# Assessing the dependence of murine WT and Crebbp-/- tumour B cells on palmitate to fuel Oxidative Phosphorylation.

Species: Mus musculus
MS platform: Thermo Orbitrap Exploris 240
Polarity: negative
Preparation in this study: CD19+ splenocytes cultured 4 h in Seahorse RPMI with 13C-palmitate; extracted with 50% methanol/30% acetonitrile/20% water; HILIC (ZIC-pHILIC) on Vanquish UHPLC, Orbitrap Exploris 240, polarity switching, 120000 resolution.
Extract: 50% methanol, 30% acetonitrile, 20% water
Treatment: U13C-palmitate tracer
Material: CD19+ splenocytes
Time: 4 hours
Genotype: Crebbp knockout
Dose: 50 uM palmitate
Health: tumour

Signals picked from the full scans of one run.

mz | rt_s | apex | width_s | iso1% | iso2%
311.038 | 509 | 4.9e4 | 8 | - | -
627.142 | 509 | 4.9e4 | 6 | - | -
499.141 | 509 | 4.2e4 | 6 | - | -
236.004 | 509 | 4.1e4 | 8 | - | -
303.015 | 509 | 4.0e4 | 8 | - | -
501.148 | 509 | 3.9e4 | 6 | - | -
189.994 | 509 | 3.8e4 | 14 | - | -
231.955 | 510 | 6.5e4 | 10 | - | -
500.144 | 510 | 4.9e4 | 6 | - | -
157.022 | 510 | 4.6e4 | 15 | - | -
554.206 | 510 | 4.5e4 | 11 | 46 | -
156.019 | 511 | 8.1e4 | 14 | - | -
338.082 | 511 | 5.8e4 | 15 | - | -
522.126 | 511 | 3.9e4 | 5 | 53 | -
334.126 | 512 | 4.1e5 | 8 | 16 | -
548.166 | 512 | 5.2e4 | 13 | - | -
181.014 | 512 | 4.9e4 | 40 | - | -
103.999 | 513 | 2.7e5 | 221 | - | -
194.005 | 513 | 1.0e5 | 12 | - | -
365.100 | 513 | 1.0e5 | 14 | 35 | -
300.049 | 513 | 4.7e4 | 10 | - | -
367.107 | 513 | 4.1e4 | 11 | - | -
196.011 | 513 | 3.9e4 | 11 | - | -
305.995 | 514 | 1.4e5 | 19 | - | -
180.952 | 514 | 3.9e4 | 17 | - | -
227.980 | 514 | 3.7e4 | 12 | - | -
116.929 | 515 | 1.5e5 | 7 | - | -
383.973 | 516 | 7.9e4 | 13 | - | -
308.002 | 516 | 4.6e4 | 15 | - | -
385.979 | 516 | 4.1e4 | 11 | - | -
261.029 | 517 | 8.1e4 | 7 | - | -
76.970 | 518 | 4.3e5 | 150 | - | -
286.014 | 518 | 4.0e4 | 20 | - | -
328.058 | 519 | 7.9e4 | 25 | - | -
288.058 | 519 | 4.1e4 | 25 | - | -
368.038 | 520 | 3.9e4 | 14 | - | -
95.980 | 521 | 2.2e5 | 152 | - | -
171.006 | 521 | 1.3e5 | 8 | - | -
198.954 | 521 | 9.8e4 | 30 | - | -
208.935 | 521 | 8.0e4 | 23 | - | -
222.915 | 521 | 7.6e4 | 23 | - | -
328.925 | 521 | 5.2e4 | 25 | - | -
210.932 | 521 | 4.0e4 | 19 | - | -
250.948 | 521 | 3.7e4 | 25 | - | -
558.064 | 522 | 1.8e5 | 10 | 16 | -
174.955 | 522 | 1.8e5 | 21 | - | -
487.100 | 522 | 9.4e4 | 9 | - | -
155.947 | 522 | 5.7e4 | 21 | - | -
166.015 | 523 | 5.5e5 | 8 | 8 | -
173.957 | 523 | 2.9e5 | 21 | 18 | -
122.025 | 523 | 1.9e5 | 10 | - | -
100.986 | 523 | 1.3e5 | 35 | - | -
313.931 | 523 | 7.9e4 | 22 | - | -
272.019 | 523 | 7.6e4 | 25 | - | -
228.932 | 523 | 5.0e4 | 22 | - | -
234.921 | 523 | 4.5e4 | 21 | - | -
154.947 | 524 | 4.9e5 | 20 | - | -
206.047 | 524 | 2.9e5 | 27 | - | -
276.932 | 524 | 1.1e5 | 25 | - | -
229.083 | 524 | 1.0e5 | 9 | - | -
312.011 | 524 | 7.9e4 | 24 | - | -
580.258 | 524 | 7.5e4 | 35 | - | -
355.098 | 524 | 7.1e4 | 25 | - | -
298.914 | 524 | 5.9e4 | 24 | - | -
118.051 | 524 | 5.7e4 | 22 | - | -
164.035 | 524 | 3.7e4 | 35 | - | -
429.058 | 524 | 2.1e5 | 9 | 17 | -
134.047 | 524 | 1.2e5 | 20 | - | -
122.968 | 524 | 8.1e4 | 26 | - | -
233.924 | 524 | 6.3e4 | 20 | - | -
229.012 | 524 | 5.5e4 | 9 | - | -
154.062 | 524 | 5.3e4 | 25 | - | -
240.023 | 524 | 4.3e4 | 26 | - | -
266.038 | 524 | 4.2e4 | 25 | - | -
147.030 | 525 | 5.8e5 | 22 | - | -
343.063 | 525 | 1.6e5 | 18 | - | -
377.142 | 525 | 1.3e5 | 27 | - | -
235.954 | 525 | 1.1e5 | 24 | - | -
258.921 | 525 | 7.7e4 | 27 | - | -
290.029 | 525 | 7.3e4 | 24 | - | -
170.102 | 525 | 4.2e4 | 29 | - | -
451.040 | 525 | 3.8e4 | 7 | - | -
94.993 | 525 | 3.6e4 | 49 | - | -
323.029 | 526 | 5.8e5 | 9 | 23 | 14
232.925 | 526 | 4.3e5 | 21 | - | -
250.037 | 526 | 9.5e4 | 25 | - | -
194.940 | 526 | 7.7e4 | 25 | - | -
292.891 | 526 | 7.6e4 | 20 | - | -
345.010 | 526 | 6.7e4 | 8 | - | -
203.067 | 527 | 9.6e4 | 10 | - | -
310.902 | 527 | 8.9e4 | 21 | - | -
253.050 | 527 | 8.9e4 | 9 | - | -
156.943 | 527 | 7.9e4 | 26 | - | -
80.012 | 527 | 4.1e4 | 34 | - | -
268.071 | 527 | 4.0e4 | 25 | - | -
96.985 | 527 | 3.8e4 | 125 | - | -
401.006 | 527 | 3.7e4 | 7 | - | -
258.038 | 528 | 7.7e4 | 7 | - | -
162.960 | 528 | 6.9e4 | 23 | - | -
255.057 | 528 | 4.0e4 | 7 | - | -
80.917 | 528 | 3.7e4 | 42 | - | -
313.044 | 529 | 3.3e5 | 8 | 13 | -
294.050 | 529 | 2.2e5 | 8 | 11 | -
150.040 | 529 | 9.8e4 | 8 | - | -
188.939 | 529 | 4.9e4 | 24 | - | -
274.880 | 529 | 3.6e4 | 21 | - | -
272.883 | 530 | 4.9e5 | 7 | - | -
195.906 | 530 | 3.9e5 | 9 | 11 | -
117.929 | 530 | 1.3e5 | 7 | - | -
192.911 | 530 | 1.3e5 | 10 | - | -
303.537 | 530 | 9.2e4 | 8 | 50 | -
196.903 | 530 | 5.5e4 | 18 | - | -
312.972 | 530 | 4.6e4 | 24 | - | -
152.047 | 530 | 4.3e4 | 7 | - | -
366.035 | 530 | 3.6e4 | 23 | - | -
630.063 | 531 | 2.0e5 | 8 | 35 | 20
151.043 | 531 | 1.7e5 | 7 | - | -
74.025 | 531 | 1.6e5 | 5 | - | -
406.902 | 531 | 7.3e4 | 23 | - | -
650.039 | 531 | 5.6e4 | 9 | - | -
839.145 | 531 | 4.9e4 | 9 | - | -
841.151 | 531 | 4.0e4 | 7 | - | -
652.045 | 531 | 3.8e4 | 8 | - | -
239.017 | 532 | 4.6e5 | 10 | - | -
628.056 | 532 | 2.4e5 | 9 | 37 | -
302.533 | 532 | 1.2e5 | 8 | 32 | -
168.991 | 532 | 9.8e4 | 8 | - | -
246.968 | 532 | 7.4e4 | 7 | - | -
251.004 | 532 | 7.1e4 | 7 | - | -
210.029 | 532 | 6.8e4 | 7 | - | -
411.089 | 532 | 6.7e4 | 23 | - | -
324.945 | 532 | 5.8e4 | 7 | - | -
241.012 | 532 | 4.3e4 | 9 | - | -
461.160 | 532 | 4.2e4 | 44 | - | -
172.993 | 532 | 3.8e4 | 44 | - | -
232.011 | 532 | 3.7e4 | 6 | - | -
336.898 | 533 | 1.0e5 | 26 | - | -
260.999 | 533 | 5.6e4 | 11 | - | -
74.994 | 533 | 4.0e4 | 38 | - | -
101.024 | 535 | 5.5e5 | 5 | - | -
239.034 | 535 | 3.6e5 | 7 | 7 | 5
74.025 | 535 | 1.7e5 | 20 | - | -
243.028 | 535 | 1.3e5 | 8 | - | -
147.021 | 536 | 5.9e5 | 4 | - | -
273.883 | 536 | 1.0e5 | 4 | - | -
350.860 | 536 | 8.3e4 | 4 | - | -
123.946 | 536 | 5.1e4 | 6 | - | -
370.869 | 536 | 4.1e4 | 16 | - | -
448.004 | 537 | 5.8e5 | 7 | 12 | -
149.028 | 537 | 3.1e5 | 4 | - | -
90.971 | 537 | 2.6e5 | 39 | - | -
637.110 | 537 | 1.6e5 | 7 | 22 | -
469.986 | 537 | 1.3e5 | 7 | - | -
659.092 | 537 | 1.2e5 | 7 | 21 | -
463.969 | 537 | 6.7e4 | 6 | - | -
525.981 | 537 | 4.5e4 | 7 | - | -
853.052 | 537 | 4.4e4 | 7 | - | -
193.014 | 537 | 3.8e4 | 38 | - | -
503.999 | 538 | 1.6e5 | 10 | - | -
466.002 | 538 | 8.0e4 | 10 | - | -
193.035 | 538 | 6.2e4 | 18 | - | -
487.984 | 538 | 3.8e4 | 10 | - | -
105.038 | 539 | 1.2e5 | 28 | - | -
200.033 | 539 | 4.8e4 | 8 | - | -
146.018 | 540 | 6.3e5 | 7 | - | -
148.024 | 540 | 5.7e5 | 7 | - | -
179.056 | 540 | 4.4e5 | 8 | 6 | -
102.028 | 540 | 4.2e5 | 7 | - | -
103.031 | 540 | 2.9e5 | 7 | - | -
104.034 | 540 | 1.6e5 | 8 | - | -
150.031 | 540 | 1.4e5 | 7 | - | -
611.005 | 540 | 6.2e4 | 5 | - | -
103.004 | 540 | 6.1e4 | 20 | - | -
267.958 | 540 | 5.4e4 | 5 | - | -
778.129 | 540 | 4.9e4 | 7 | - | -
351.037 | 540 | 4.9e4 | 6 | - | -
589.023 | 540 | 2.1e5 | 6 | 14 | -
329.055 | 540 | 1.4e5 | 8 | - | -
201.986 | 540 | 1.2e5 | 9 | - | -
235.962 | 540 | 7.0e4 | 8 | - | -
323.078 | 540 | 5.9e4 | 7 | - | -
536.083 | 540 | 5.7e4 | 6 | - | -
399.940 | 540 | 5.6e4 | 7 | - | -
373.081 | 540 | 5.6e4 | 8 | - | -
752.025 | 540 | 4.8e4 | 5 | - | -
346.977 | 540 | 4.3e4 | 6 | - | -
239.971 | 540 | 4.3e4 | 7 | - | -
514.101 | 541 | 1.4e5 | 8 | - | -
567.041 | 541 | 1.1e5 | 8 | - | -
730.043 | 541 | 1.0e5 | 7 | - | -
361.007 | 541 | 7.6e4 | 8 | - | -
399.046 | 541 | 6.8e4 | 7 | - | -
229.012 | 541 | 6.5e4 | 8 | - | -
380.990 | 541 | 6.4e4 | 7 | - | -
481.979 | 541 | 6.3e4 | 10 | - | -
871.062 | 541 | 5.5e4 | 6 | - | -
160.025 | 541 | 4.5e4 | 8 | - | -
263.942 | 541 | 4.3e4 | 7 | - | -
281.953 | 541 | 4.2e4 | 7 | - | -
677.102 | 541 | 3.8e4 | 6 | - | -
